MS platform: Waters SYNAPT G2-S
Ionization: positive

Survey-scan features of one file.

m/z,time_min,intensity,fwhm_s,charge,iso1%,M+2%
494.564,10.31,4.9e3,10,-,-,-
994.730,10.31,4.5e3,12,-,-,-
794.677,10.31,4.1e3,5,-,-,-
961.716,10.32,8.1e3,11,-,-,-
479.480,10.32,7.9e3,8,-,-,-
757.572,10.32,6.4e3,6,-,-,-
683.633,10.32,5.5e3,9,-,-,-
792.661,10.32,4.6e3,9,-,-,-
768.667,10.34,8.4e3,9,-,-,-
771.587,10.34,8.2e3,8,1,74,-
803.610,10.34,7.7e3,10,-,-,-
311.294,10.34,7.5e3,51,-,-,-
731.556,10.34,7.3e3,8,-,-,-
762.660,10.34,7.0e3,12,-,-,-
519.511,10.34,6.9e3,7,-,-,-
676.657,10.34,5.9e3,20,-,-,-
699.593,10.36,8.7e3,21,-,-,-
857.668,10.36,8.0e3,10,-,-,-
927.185,10.36,7.8e3,9,1,80,72
411.346,10.36,7.5e3,13,-,-,-
255.232,10.36,6.5e3,24,-,-,-
883.674,10.36,6.4e3,7,-,-,-
782.681,10.36,5.1e3,6,-,-,-
857.656,10.38,8.3e3,8,-,-,-
762.609,10.38,8.0e3,12,-,-,-
479.407,10.38,7.2e3,13,-,-,-
559.541,10.38,6.8e3,6,-,-,-
635.594,10.38,6.6e3,13,-,-,-
916.704,10.38,6.1e3,6,-,-,-
797.601,10.38,6.1e3,5,-,-,-
425.398,10.38,3.8e3,6,-,-,-
863.636,10.39,8.7e3,11,-,-,-
649.611,10.39,8.5e3,16,-,-,-
814.679,10.39,8.3e3,9,-,-,-
1001.681,10.39,8.0e3,9,1,66,-
734.578,10.39,6.6e3,7,-,-,-
589.481,10.39,6.1e3,13,-,-,-
763.662,10.39,5.5e3,10,-,-,-
414.429,10.39,5.1e3,39,-,-,-
915.677,10.39,5.0e3,10,-,-,-
353.340,10.39,4.8e3,7,-,-,-
944.739,10.39,4.4e3,5,-,-,-
237.221,10.39,3.9e3,7,-,-,-
810.710,10.41,7.4e3,5,-,-,-
871.676,10.41,7.3e3,10,-,-,-
453.393,10.41,5.5e3,7,-,-,-
851.650,10.41,5.4e3,10,-,-,-
822.707,10.41,5.0e3,6,-,-,-
704.688,10.41,4.9e3,8,-,-,-
710.700,10.41,4.5e3,12,-,-,-
411.309,10.41,4.4e3,20,-,-,-
692.657,10.41,4.4e3,19,-,-,-
367.335,10.43,7.5e3,26,-,-,-
593.511,10.43,7.3e3,21,-,-,-
1001.203,10.43,5.8e3,6,1,90,92
911.709,10.43,5.2e3,7,-,-,-
591.495,10.44,6.4e3,14,-,-,-
624.626,10.44,6.1e3,13,-,-,-
587.573,10.44,5.6e3,8,-,-,-
888.707,10.44,4.4e3,7,-,-,-
883.689,10.46,8.5e3,9,-,-,-
924.776,10.46,5.5e3,8,-,-,-
565.478,10.46,5.3e3,8,-,-,-
545.454,10.46,4.6e3,10,-,-,-
381.371,10.46,4.5e3,12,-,-,-
785.660,10.49,6.1e3,13,-,-,-
575.573,10.49,5.9e3,9,-,-,-
906.685,10.49,5.4e3,12,-,-,-
814.692,10.49,5.3e3,20,-,-,-
913.716,10.49,4.8e3,9,-,-,-
427.304,10.51,7.7e3,102,-,-,-
799.674,10.51,7.4e3,13,-,-,-
887.704,10.51,6.5e3,16,-,-,-
724.715,10.51,5.1e3,22,-,-,-
1077.222,10.51,4.7e3,5,-,-,-
439.340,10.51,4.3e3,13,-,-,-
830.725,10.52,7.6e3,16,-,-,-
879.677,10.52,7.5e3,14,-,-,-
852.761,10.52,6.9e3,11,-,-,-
924.793,10.52,6.1e3,7,-,-,-
691.658,10.52,5.4e3,11,-,-,-
879.741,10.52,5.3e3,19,-,-,-
395.387,10.52,5.0e3,10,-,-,-
902.277,10.52,4.5e3,51,-,-,-
1075.220,10.52,4.0e3,8,-,-,-
563.573,10.54,8.7e3,16,-,-,-
813.691,10.54,7.8e3,22,-,-,-
905.682,10.54,6.3e3,20,-,-,-
866.778,10.54,6.1e3,8,-,-,-
589.587,10.54,5.7e3,14,-,-,-
826.692,10.54,5.0e3,7,-,-,-
413.289,10.54,4.6e3,65,-,-,-
670.557,10.54,3.6e3,9,-,-,-
887.785,10.56,8.4e3,20,-,-,-
964.850,10.56,7.6e3,14,1,63,-
839.706,10.56,6.4e3,17,1,53,-
913.784,10.56,5.6e3,11,-,-,-
842.721,10.56,5.6e3,20,-,-,-
912.797,10.56,5.4e3,12,-,-,-
314.277,10.56,4.5e3,36,-,-,-
